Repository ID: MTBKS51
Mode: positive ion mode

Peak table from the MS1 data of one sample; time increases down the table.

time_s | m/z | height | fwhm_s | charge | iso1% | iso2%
257 | 669.221 | 5.0e1 | 4 | 1 | 47 | -
257 | 339.106 | 4.1e1 | 4 | - | - | -
258 | 1361.397 | 6.9e1 | 4 | - | - | -
259 | 537.211 | 5.1e1 | 3 | - | - | -
259 | 154.991 | 4.5e1 | 8 | - | - | -
260 | 625.183 | 1.2e2 | 3 | 1 | 47 | -
260 | 237.194 | 1.1e2 | 4 | - | - | -
261 | 809.166 | 6.6e1 | 4 | - | - | -
261 | 102.014 | 4.9e1 | 20 | - | - | -
262 | 808.166 | 7.9e1 | 5 | - | - | -
262 | 592.186 | 4.6e1 | 3 | 1 | 56 | -
262 | 737.240 | 4.6e1 | 4 | - | - | -
262 | 207.067 | 5.1e1 | 7 | - | - | -
263 | 477.184 | 5.9e1 | 4 | - | - | -
263 | 315.135 | 8.7e1 | 3 | - | - | -
264 | 111.985 | 4.0e1 | 20 | - | - | -
267 | 423.059 | 1.3e2 | 4 | - | - | -
267 | 208.085 | 1.1e2 | 4 | - | - | -
267 | 398.116 | 1.1e2 | 2 | - | - | -
267 | 206.052 | 1.0e2 | 5 | - | - | -
267 | 535.001 | 9.1e1 | 4 | - | - | -
267 | 177.051 | 8.6e1 | 3 | - | - | -
267 | 118.034 | 7.7e1 | 4 | - | - | -
267 | 532.998 | 4.9e1 | 5 | 1 | 52 | -
267 | 536.997 | 4.8e1 | 4 | - | - | -
267 | 207.064 | 4.8e1 | 6 | - | - | -
267 | 382.102 | 4.5e1 | 5 | - | - | -
267 | 381.109 | 4.1e1 | 4 | - | - | -
267 | 479.080 | 1.3e2 | 3 | - | - | -
267 | 877.204 | 1.3e2 | 3 | - | - | -
267 | 205.045 | 1.3e2 | 4 | - | - | -
267 | 240.071 | 9.4e1 | 5 | - | - | -
267 | 402.124 | 8.9e1 | 4 | - | - | -
267 | 422.026 | 8.2e1 | 4 | - | - | -
267 | 453.045 | 5.9e1 | 5 | - | - | -
267 | 431.117 | 4.5e1 | 3 | - | - | -
267 | 144.070 | 4.2e1 | 3 | - | - | -
268 | 370.135 | 8.9e1 | 3 | - | - | -
268 | 503.003 | 4.7e1 | 4 | - | - | -
268 | 110.097 | 3.9e1 | 3 | - | - | -
